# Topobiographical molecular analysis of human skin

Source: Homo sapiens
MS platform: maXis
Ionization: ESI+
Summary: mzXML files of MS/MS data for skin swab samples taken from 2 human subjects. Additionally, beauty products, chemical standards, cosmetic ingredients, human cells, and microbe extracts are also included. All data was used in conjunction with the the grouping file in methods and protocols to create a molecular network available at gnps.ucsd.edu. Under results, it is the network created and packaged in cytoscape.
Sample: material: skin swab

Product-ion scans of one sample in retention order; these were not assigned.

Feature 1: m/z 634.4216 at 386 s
177.1094 150, 291.2285 224, 297.1757 163,
319.2236 334, 321.1052 172, 337.1025 999,
338.1074 400, 339.1069 154, 339.1531 238,
365.1367 229, 472.3615 163, 491.2820 255,
617.4230 876, 618.4271 216

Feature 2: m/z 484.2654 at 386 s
105.0339 340, 123.0451 96, 133.0840 140,
139.0500 75, 141.1105 96, 163.1165 70,
177.0898 999, 255.1633 93, 273.1687 101,
289.1490 104, 345.2283 189, 349.1632 298,
360.2106 80, 362.2246 73

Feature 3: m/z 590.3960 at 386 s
120.0934 144, 177.1129 130, 209.1130 130,
247.2070 171, 253.1353 189, 292.2303 166,
335.2512 220, 359.2014 139, 365.1320 130,
573.3966 999, 574.4000 378, 575.4042 216,
575.4484 126, 587.4220 130

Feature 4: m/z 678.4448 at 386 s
105.0335 53, 163.0751 79, 164.0769 52,
337.1023 440, 338.1045 73, 365.1348 999,
366.1361 180, 590.3458 40

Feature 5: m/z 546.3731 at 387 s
133.0857 88, 135.0792 85, 177.1100 110,
209.1188 83, 291.2352 88, 315.1784 95,
335.2538 100, 337.1039 295, 403.2325 178,
404.2318 95, 467.3162 103, 529.3728 999,
530.3764 376, 531.3929 88

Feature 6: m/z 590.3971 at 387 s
133.0807 250, 165.0904 197, 199.1245 197,
219.1171 184, 221.1495 171, 237.1032 184,
252.1624 171, 255.1567 289, 365.1276 210,
422.1700 177, 447.2612 184, 448.2491 184,
573.3977 999, 574.3993 552

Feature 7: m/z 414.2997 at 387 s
101.0611 93, 121.0640 104, 163.0734 144,
165.0889 158, 177.0900 190, 228.1281 108,
271.1520 999, 272.1536 244, 291.2305 108,
305.2811 97, 309.0827 97, 377.3045 126,
397.2913 331, 399.3079 147

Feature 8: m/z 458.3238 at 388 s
91.0497 116, 133.0838 372, 143.0668 102,
165.0898 148, 177.1136 116, 209.1203 160,
241.1589 84, 291.2278 116, 315.1775 999,
316.1859 186, 335.2504 105, 441.3195 531,
442.3282 122, 443.3214 105

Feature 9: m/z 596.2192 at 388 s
105.0308 703, 149.0575 855, 150.0619 83,
163.0732 999, 164.0774 203, 193.0830 406,
221.1183 203, 265.1644 65, 341.1018 142,
342.1056 140, 369.1291 151, 399.1441 126,
400.1540 88, 580.2235 65

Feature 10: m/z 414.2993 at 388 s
93.0671 82, 121.0622 105, 133.0819 95,
163.0743 134, 165.0884 103, 177.0981 84,
205.0104 68, 205.0987 68, 209.1188 113,
271.1529 999, 272.1549 147, 313.2278 74,
397.2906 266, 412.3628 74

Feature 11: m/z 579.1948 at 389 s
105.0332 396, 149.0587 597, 163.0743 999,
164.0782 119, 193.0855 314, 221.1155 157,
337.1076 157, 338.1063 192, 341.1001 104,
365.1398 104, 399.1388 94, 525.2395 116,
567.8879 91, 576.4147 145

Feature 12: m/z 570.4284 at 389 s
117.0710 263, 133.0820 662, 182.1013 284,
308.1498 263, 309.1907 431, 337.1076 337,
371.2415 273, 429.3206 284, 551.4072 347,
553.4249 999, 554.4385 505, 563.3675 273,
567.3561 294, 568.4445 337

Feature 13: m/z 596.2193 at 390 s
105.0319 511, 106.0349 88, 149.0581 911,
150.0590 124, 163.0738 999, 164.0757 146,
193.0849 529, 194.0888 91, 221.1176 169,
341.0989 446, 342.1044 153, 369.1348 223,
399.1427 163, 415.2619 70

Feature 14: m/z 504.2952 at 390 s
133.0851 241, 177.1089 132, 199.1228 77,
221.1376 94, 265.1611 108, 359.2057 87,
407.3358 999, 408.3393 169, 409.3367 87,
424.3612 267, 425.3661 176, 485.3434 99,
502.3226 101, 502.3742 96

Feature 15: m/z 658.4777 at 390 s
133.0832 482, 134.0883 482, 147.1183 464,
221.1338 714, 229.1531 838, 283.1976 500,
290.2148 482, 397.2344 571, 401.1604 732,
459.2724 624, 548.3592 517, 641.4806 892,
642.4829 999, 656.4971 696

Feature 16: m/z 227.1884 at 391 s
95.0838 124, 107.0844 153, 109.0993 307,
111.0780 124, 121.0996 189, 125.0952 242,
135.1143 393, 139.1105 311, 147.0428 122,
149.0589 120, 149.1325 297, 191.1780 999,
192.1830 155, 209.1893 450

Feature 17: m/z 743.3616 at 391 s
97.0979 62, 125.0936 70, 213.1140 48,
283.2531 42, 314.2856 50, 402.1795 53,
472.8987 49, 483.3661 999, 484.3709 258,
485.3699 95, 487.1581 48, 729.5396 64,
741.4619 46

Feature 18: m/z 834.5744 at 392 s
97.1004 392, 117.0883 428, 133.0839 660,
177.1124 410, 202.1228 517, 281.1753 410,
349.1761 571, 366.2502 428, 427.1494 535,
666.9368 553, 730.6662 517, 817.5218 500,
817.5876 999, 818.5844 642

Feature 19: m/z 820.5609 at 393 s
133.0855 597, 221.1357 261, 227.1410 282,
265.1686 261, 335.2268 261, 339.0965 282,
373.9840 271, 449.2409 271, 483.0866 293,
570.2643 261, 577.7999 304, 803.5765 999,
804.5917 576, 818.5731 565

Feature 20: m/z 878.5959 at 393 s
193.1182 709, 284.8846 806, 337.1005 999,
389.2468 709, 398.2375 709, 422.0634 806,
451.3207 773, 452.2843 773, 504.3207 934,
538.2935 741, 720.3789 870, 814.3699 773,
825.5567 902, 875.5267 773

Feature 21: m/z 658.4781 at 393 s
133.0824 175, 177.1094 179, 189.0399 175,
199.0928 131, 221.1375 209, 315.2875 175,
316.1268 131, 344.1529 131, 365.1367 296,
459.2813 155, 609.4207 213, 641.4820 999,
642.4805 407, 643.4764 155

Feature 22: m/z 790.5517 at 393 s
117.0947 342, 133.0845 355, 195.0793 368,
213.1282 394, 223.1614 342, 227.2279 355,
265.1752 447, 271.2625 539, 315.2885 394,
403.3441 368, 525.0452 381, 773.5569 999,
774.5559 828, 787.4620 394

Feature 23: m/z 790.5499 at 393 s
133.0837 329, 145.1019 159, 177.1151 176,
271.2618 291, 292.1754 165, 315.2858 335,
337.0976 187, 354.2167 176, 365.1319 181,
415.2411 247, 547.3277 192, 663.4648 154,
773.5617 999, 774.5623 269

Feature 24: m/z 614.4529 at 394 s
101.0629 241, 107.0512 259, 127.1463 379,
133.0829 698, 177.1147 353, 221.1326 302,
337.0999 422, 356.2139 233, 377.1920 345,
415.2510 569, 513.2894 241, 597.4539 862,
598.4579 999, 612.4628 345

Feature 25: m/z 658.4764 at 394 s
163.0749 187, 271.2607 243, 337.1029 222,
365.1263 520, 366.1308 194, 451.3176 208,
482.3756 243, 500.4167 215, 507.3743 187,
597.4478 215, 639.4305 180, 641.4288 257,
641.4847 999, 642.4868 257

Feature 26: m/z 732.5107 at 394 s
133.0853 363, 177.1091 234, 213.2169 352,
219.1226 167, 221.1332 296, 265.1609 184,
301.2733 184, 365.1379 341, 366.1380 207,
715.5204 999, 716.5131 659, 717.5259 223,
729.5344 313, 730.5381 201

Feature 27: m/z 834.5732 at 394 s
133.0846 626, 163.0731 358, 214.0928 403,
263.0801 433, 300.0784 343, 394.1887 343,
501.9211 358, 561.3730 403, 584.5527 358,
597.3555 373, 634.3104 373, 713.2881 403,
817.5851 999, 832.3334 358

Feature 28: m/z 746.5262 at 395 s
109.0642 158, 281.1819 190, 353.2110 228,
449.7213 158, 471.3687 177, 487.0756 171,
491.4096 164, 495.1252 177, 597.4350 215,
718.8961 164, 729.5389 999, 730.5322 576,
731.5275 266, 744.5439 234

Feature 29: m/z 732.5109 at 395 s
133.0862 744, 177.1113 396, 221.1336 320,
263.1577 273, 265.1644 368, 301.2728 302,
310.1907 396, 365.1326 848, 381.2432 339,
391.3222 330, 715.5121 999, 729.4646 292,
729.5386 405, 730.5425 490

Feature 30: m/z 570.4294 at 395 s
133.0852 189, 177.1139 115, 221.1366 118,
265.1607 105, 279.2051 162, 283.1690 122,
284.1334 95, 315.2849 196, 327.2015 122,
331.2020 95, 371.2236 223, 480.8082 125,
553.4261 999, 554.4333 267

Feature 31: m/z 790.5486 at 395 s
158.0975 329, 177.1109 500, 257.0750 284,
265.0802 284, 324.0587 295, 365.1366 272,
470.2385 295, 490.2532 306, 642.4938 261,
711.4312 284, 751.4321 272, 773.5634 999,
774.5560 772, 788.5582 306

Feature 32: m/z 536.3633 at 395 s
133.0845 261, 177.1109 292, 184.0786 167,
243.1474 174, 254.1412 174, 267.0617 186,
377.2153 211, 527.8737 999, 528.3756 955,
528.8763 440, 529.3890 273, 530.8447 248,
533.3270 211, 533.3932 192

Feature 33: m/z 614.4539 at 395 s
145.0230 226, 221.1342 201, 233.0679 226,
265.1662 189, 315.2878 233, 337.1021 515,
399.3635 352, 400.3564 358, 415.2524 321,
416.2536 214, 517.3692 471, 559.4295 214,
597.4506 999, 598.4597 490

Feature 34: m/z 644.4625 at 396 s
133.0830 231, 177.1103 238, 257.2451 112,
265.1609 95, 301.2720 147, 365.1334 100,
459.2737 140, 460.2803 119, 561.3983 114,
627.4636 999, 628.4680 343, 629.4784 121,
641.4841 169, 642.4839 126

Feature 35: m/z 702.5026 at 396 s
105.0302 258, 163.0719 335, 177.1104 303,
227.1230 219, 265.1612 264, 343.1515 496,
360.1839 206, 365.1349 676, 380.3277 187,
489.2017 187, 503.3095 180, 605.4130 187,
685.5065 999, 686.5162 206

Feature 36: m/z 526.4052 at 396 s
133.0843 425, 177.1087 470, 221.1359 455,
315.2954 168, 327.2003 663, 331.1695 143,
353.2162 188, 428.2626 178, 494.3173 193,
508.3559 163, 509.4037 999, 510.4045 618,
511.4184 252, 524.4144 139

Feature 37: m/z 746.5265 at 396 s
117.0926 200, 177.1095 322, 190.1184 278,
211.0638 217, 283.2664 252, 309.1873 313,
345.8626 226, 360.3197 217, 407.1823 304,
447.2288 269, 509.4144 313, 625.6182 226,
729.5327 999, 730.5299 495

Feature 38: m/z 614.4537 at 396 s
133.0845 234, 134.0896 113, 177.1096 206,
221.1322 146, 309.1894 140, 315.2853 176,
316.2890 102, 372.2251 110, 381.3403 99,
415.2503 267, 429.2374 94, 509.3993 96,
597.4554 999, 598.4584 404

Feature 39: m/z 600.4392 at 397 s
117.0907 93, 133.0846 273, 221.1366 196,
257.2442 252, 301.2722 214, 327.1954 109,
365.1347 176, 415.2540 200, 517.3661 92,
583.4402 999, 584.4417 448, 585.4448 96,
586.4498 90, 597.4680 89

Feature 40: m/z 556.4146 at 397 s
117.0892 102, 133.0844 266, 177.1097 146,
221.1343 219, 257.2455 117, 261.1078 62,
265.1621 104, 301.2711 160, 371.2281 95,
458.7763 67, 539.4141 999, 540.4191 376,
541.4231 120, 554.4493 67

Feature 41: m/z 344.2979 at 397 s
105.0325 309, 106.0842 502, 108.0926 60,
121.0626 63, 151.0972 57, 163.0737 999,
164.0769 117, 189.0945 65, 283.2612 377,
284.2666 101, 302.2557 87, 313.2488 63,
326.3004 85, 327.3054 74

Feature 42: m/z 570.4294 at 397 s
99.1177 50, 133.0843 127, 177.1085 84,
221.1401 84, 271.2609 52, 309.1838 50,
315.2867 95, 327.2004 46, 371.2239 224,
372.2267 61, 465.3780 50, 553.4283 999,
554.4318 272, 555.4353 71

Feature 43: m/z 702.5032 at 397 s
105.0312 134, 117.0882 170, 133.0844 170,
163.0729 301, 177.1136 137, 221.1324 164,
343.1547 164, 365.1334 358, 503.3011 194,
605.4240 999, 606.4268 334, 685.5101 544,
686.5113 228, 687.5099 197

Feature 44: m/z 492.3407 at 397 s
133.0838 374, 177.1130 127, 183.2069 113,
221.1335 144, 327.1978 121, 384.2332 115,
392.7462 166, 393.7541 121, 395.2226 132,
483.8456 999, 484.3485 467, 484.8475 132,
486.3300 281, 486.8299 194

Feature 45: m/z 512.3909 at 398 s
133.0844 221, 177.1104 134, 221.1372 43,
257.2452 90, 301.2726 88, 327.1988 180,
328.2015 51, 495.3863 999, 496.3904 282,
497.3956 49

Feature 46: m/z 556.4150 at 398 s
133.0829 165, 169.1976 102, 177.1092 247,
221.1339 115, 257.2449 232, 261.1099 126,
301.2704 165, 353.2336 108, 371.2255 214,
372.2259 145, 458.7851 126, 539.4146 999,
540.4128 327, 549.8815 104

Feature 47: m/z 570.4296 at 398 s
133.0846 166, 177.1100 133, 183.2155 50,
221.1335 147, 222.1479 50, 271.2598 85,
315.2836 117, 327.2015 50, 371.2261 316,
372.2282 60, 509.4137 57, 553.4279 999,
554.4305 341, 555.4368 108

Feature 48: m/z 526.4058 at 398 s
133.0846 179, 161.1184 73, 177.1102 147,
221.1327 111, 271.2615 84, 283.1719 68,
315.2874 131, 327.1993 506, 328.2072 54,
465.3771 68, 466.3912 57, 509.4034 999,
510.4076 348, 511.4073 131

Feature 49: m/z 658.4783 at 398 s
133.0855 179, 177.1111 335, 221.1351 282,
265.1574 245, 310.1933 159, 321.1200 143,
365.1357 298, 381.2638 147, 459.2835 233,
460.2724 139, 561.3910 351, 562.4039 208,
641.4816 999, 642.4818 408

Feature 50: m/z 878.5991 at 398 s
89.0594 315, 117.0904 578, 133.0948 302,
230.1684 342, 299.1461 315, 353.2122 592,
451.3039 302, 605.8116 315, 642.8570 329,
781.5154 329, 782.5236 486, 846.4291 329,
861.6146 802, 862.6171 999

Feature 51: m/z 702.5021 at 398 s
105.0350 168, 133.0865 346, 163.0731 199,
177.1109 156, 343.1556 174, 365.1326 321,
503.3006 134, 587.4019 162, 605.4206 778,
606.4218 280, 607.4344 196, 685.5065 999,
686.5170 184, 687.5097 140

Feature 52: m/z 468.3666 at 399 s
133.0853 161, 177.1097 180, 221.1370 49,
257.2441 102, 283.1735 222, 284.1782 68,
301.2708 83, 362.2193 43, 451.3609 999,
452.3637 253, 453.3675 56

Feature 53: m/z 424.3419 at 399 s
133.0845 282, 177.1118 122, 195.1202 53,
213.2203 50, 221.1363 52, 239.1478 463,
240.1487 53, 257.2461 166, 301.2700 53,
319.2812 40, 363.3035 41, 407.3347 999,
408.3376 287, 409.3382 76

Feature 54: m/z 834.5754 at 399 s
89.0604 265, 113.0576 172, 117.0861 161,
133.0842 250, 177.1102 245, 221.1359 224,
272.2626 177, 536.2152 156, 611.6046 140,
635.3826 140, 737.4996 629, 738.5045 198,
817.5913 999, 818.5868 447

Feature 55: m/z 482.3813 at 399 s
117.0904 52, 133.0856 175, 141.1112 66,
177.1092 217, 221.1368 125, 239.1529 55,
271.2591 69, 283.1719 628, 284.1760 113,
315.2845 72, 465.3755 999, 465.4503 65,
466.3769 301, 467.3821 163

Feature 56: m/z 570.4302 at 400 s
133.0854 149, 177.1093 172, 221.1389 137,
265.1634 82, 271.2605 134, 297.2322 96,
315.2877 115, 327.2021 88, 371.2250 314,
372.2271 143, 472.2802 106, 553.4292 999,
554.4334 161, 555.4258 127

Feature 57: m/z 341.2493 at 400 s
93.0710 51, 105.0310 337, 161.0945 58,
163.0733 999, 164.0763 162, 239.2417 56,
293.1282 51, 339.1174 109

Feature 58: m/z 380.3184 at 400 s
133.0851 192, 177.1110 123, 195.1214 362,
196.1261 50, 257.2467 74, 363.3098 999,
364.3126 190, 365.3127 44

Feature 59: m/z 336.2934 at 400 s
107.0695 128, 111.1149 46, 113.1316 61,
127.1465 61, 133.0843 340, 151.0949 999,
152.0984 69, 169.1931 68, 213.2196 73,
233.1522 51, 257.2480 88, 302.2733 46,
319.2821 744, 320.2863 181

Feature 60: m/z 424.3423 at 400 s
133.0845 174, 151.0931 125, 177.1098 226,
213.2243 80, 239.1463 565, 240.1489 90,
257.2462 177, 274.1687 115, 318.1908 106,
337.1028 75, 353.2114 78, 407.3343 999,
408.3373 250, 409.3380 87

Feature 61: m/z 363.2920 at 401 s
105.0321 279, 106.0328 197, 133.0851 928,
155.1022 136, 163.0715 502, 164.0774 333,
165.0776 164, 177.1094 377, 195.1195 999,
196.1229 202, 243.0965 240, 271.1026 147,
280.0398 147, 361.2325 147

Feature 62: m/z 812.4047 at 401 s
105.0321 277, 111.0428 349, 129.0528 132,
177.0899 999, 201.1109 414, 273.1680 399,
377.1938 404, 401.2152 391, 473.2734 241,
577.2993 260, 601.3199 318, 777.4046 227,
778.4066 128, 795.4144 233

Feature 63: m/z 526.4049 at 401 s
133.0838 172, 177.1117 102, 221.1373 77,
223.1496 51, 227.2344 53, 271.2627 113,
315.2887 60, 316.2916 52, 327.1996 341,
328.1974 144, 353.2150 48, 509.4030 999,
510.4044 239, 511.4130 120

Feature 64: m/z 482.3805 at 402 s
133.0849 155, 177.1105 123, 183.2068 51,
221.1353 98, 227.2375 52, 283.1731 603,
284.1733 56, 315.2875 68, 316.2895 48,
465.3778 999, 466.3809 327, 467.3928 43

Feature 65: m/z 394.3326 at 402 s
105.0320 65, 133.0829 163, 151.0973 106,
155.0996 82, 177.0872 80, 177.1104 118,
178.1073 59, 183.2093 80, 195.1216 999,
196.1258 76, 201.1111 80, 228.1365 70,
377.3242 868, 378.3280 188

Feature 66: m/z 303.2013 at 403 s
89.0216 47, 117.0175 91, 145.0841 999,
146.0872 102, 173.0781 48, 201.1463 212

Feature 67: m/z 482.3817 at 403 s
127.1426 48, 133.0826 161, 177.1093 148,
183.2063 79, 221.1336 41, 239.1461 46,
271.2583 45, 283.1737 605, 284.1761 125,
465.3771 999, 466.3805 225, 467.3855 60

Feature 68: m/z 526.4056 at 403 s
133.0846 152, 177.1116 160, 183.2129 44,
221.1365 107, 265.1594 76, 271.2522 48,
315.2886 105, 327.1999 548, 328.2046 96,
329.2027 57, 469.3343 48, 509.4037 999,
510.4044 309, 511.4138 72

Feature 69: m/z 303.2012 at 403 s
89.0251 44, 99.0406 40, 105.0674 42,
107.0720 52, 145.0844 999, 146.0876 208,
163.1165 42, 173.0827 40, 174.0814 46,
199.1687 46, 201.1492 181, 243.9637 50,
285.2769 56, 290.0795 48

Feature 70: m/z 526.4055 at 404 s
133.0843 80, 177.1106 157, 183.2085 40,
221.1378 47, 265.1663 56, 271.2621 48,
315.2888 101, 327.1994 697, 328.2040 128,
509.4043 999, 510.4070 326, 511.4045 87

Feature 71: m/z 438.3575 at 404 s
127.1447 55, 133.0857 264, 134.0868 57,
141.1633 44, 177.1114 129, 221.1386 62,
239.1476 991, 240.1516 104, 243.1569 41,
315.2901 54, 377.3214 46, 421.3501 999,
422.3574 169, 423.3528 68

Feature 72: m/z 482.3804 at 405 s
133.0845 259, 177.1115 171, 183.2101 49,
221.1369 56, 239.1459 49, 265.1608 82,
271.2599 62, 283.1731 947, 284.1764 129,
315.2880 55, 465.3765 999, 466.3795 448,
467.3821 43

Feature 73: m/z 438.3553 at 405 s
127.1499 62, 133.0851 190, 177.1090 145,
195.1228 75, 239.1473 999, 240.1507 108,
421.3493 778, 422.3530 213, 423.3557 61

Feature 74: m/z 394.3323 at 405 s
133.0842 357, 141.1632 61, 146.0928 57,
151.0940 107, 177.1128 109, 183.2095 65,
184.2109 43, 195.1207 999, 196.1276 133,
269.2202 44, 355.1756 44, 355.2206 43,
377.3232 772, 378.3264 228

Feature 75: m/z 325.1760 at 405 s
111.1169 307, 143.0712 338, 167.1453 400,
173.0938 307, 187.1693 323, 204.0665 323,
267.1625 323, 268.8680 385, 269.1383 338,
283.2896 338, 285.2780 999, 291.1842 415,
323.0218 354, 323.2684 354

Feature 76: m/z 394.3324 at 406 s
113.1252 43, 127.1441 55, 133.0840 271,
151.0944 56, 177.1114 72, 195.1211 999,
196.1247 125, 197.1277 51, 377.3240 572,
378.3259 194

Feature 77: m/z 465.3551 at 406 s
89.0622 114, 127.1461 87, 133.0839 446,
134.0843 117, 177.1109 253, 195.1211 114,
221.1274 131, 239.1420 227, 265.1682 125,
271.2557 149, 283.1728 999, 284.1750 108,
403.1825 96, 421.3517 143

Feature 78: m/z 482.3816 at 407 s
133.0850 86, 177.1106 121, 183.2084 57,
239.1483 42, 283.1734 636, 284.1769 74,
315.2883 51, 465.3769 999, 466.3807 228,
467.3810 60

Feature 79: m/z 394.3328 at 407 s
113.1299 43, 133.0840 245, 151.0955 48,
177.1113 150, 183.2089 67, 195.1209 999,
196.1252 167, 377.3234 962, 378.3270 313

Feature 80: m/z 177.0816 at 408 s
105.0322 999, 106.0350 180, 123.0424 347,
124.0442 42, 124.0625 42, 153.9526 44

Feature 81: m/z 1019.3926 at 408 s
177.0890 113, 521.2128 999, 522.2159 252,
523.2172 44

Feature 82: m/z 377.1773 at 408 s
105.0317 399, 106.0354 90, 111.0449 148,
123.0437 127, 129.0523 194, 133.0844 362,
141.1615 120, 151.0943 78, 177.0891 722,
177.1116 182, 183.0999 71, 195.1219 999,
196.1253 99, 201.1124 118

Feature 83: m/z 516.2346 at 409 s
105.0324 152, 177.0896 999, 178.0927 80,
377.1939 111

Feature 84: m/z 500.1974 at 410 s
105.0320 238, 177.0887 999, 178.0938 130,
377.1936 207, 497.3482 54

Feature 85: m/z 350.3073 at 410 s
98.9714 56, 107.0679 59, 127.1487 112,
130.0775 59, 133.0854 164, 151.0944 999,
152.0983 59, 161.0083 72, 183.2081 123,
271.2599 92, 333.2999 440, 334.3052 84,
342.7052 79, 348.1888 84

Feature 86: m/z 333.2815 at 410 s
97.0955 53, 105.0330 180, 105.0552 60,
106.0356 46, 114.1320 53, 125.1302 55,
149.0585 999, 150.0646 136, 151.0964 272,
152.0618 60, 217.1556 53, 279.1921 55,
299.2638 51, 331.3000 53

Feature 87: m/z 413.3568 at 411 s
97.1014 87, 145.0997 245, 147.1143 97,
159.1170 178, 173.1327 123, 177.0905 231,
177.1263 135, 199.1429 99, 201.1626 91,
255.2059 101, 395.3639 999, 396.3719 283,
397.3694 119, 411.3583 95

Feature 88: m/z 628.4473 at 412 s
119.0856 161, 121.0978 161, 147.1126 106,
217.1909 110, 297.2582 98, 353.1780 98,
382.2772 98, 395.3658 212, 396.3710 130,
411.1886 106, 413.3770 999, 414.3781 240,
431.3896 138, 471.2573 98

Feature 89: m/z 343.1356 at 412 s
105.0321 498, 159.0040 94, 163.0745 999,
164.0781 176, 165.0802 70, 179.0001 85,
181.1612 79, 219.0201 91, 294.9728 73,
311.2538 64, 324.3647 64, 326.3718 64,
340.3355 73, 341.2723 137

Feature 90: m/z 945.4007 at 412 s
109.1018 430, 129.0515 346, 177.0897 692,
201.1121 822, 202.1164 361, 369.1460 354,
423.1988 361, 545.2373 999, 599.2803 338,
623.2976 976, 745.3369 384, 823.4232 469,
941.4941 622, 942.4977 400

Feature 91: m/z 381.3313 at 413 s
105.0684 591, 145.1004 914, 157.0983 535,
158.1151 450, 159.1157 999, 160.1222 535,
195.1223 577, 201.1610 886, 215.1794 619,
234.2382 352, 241.1875 563, 255.2089 619,
282.2375 408, 359.2383 366
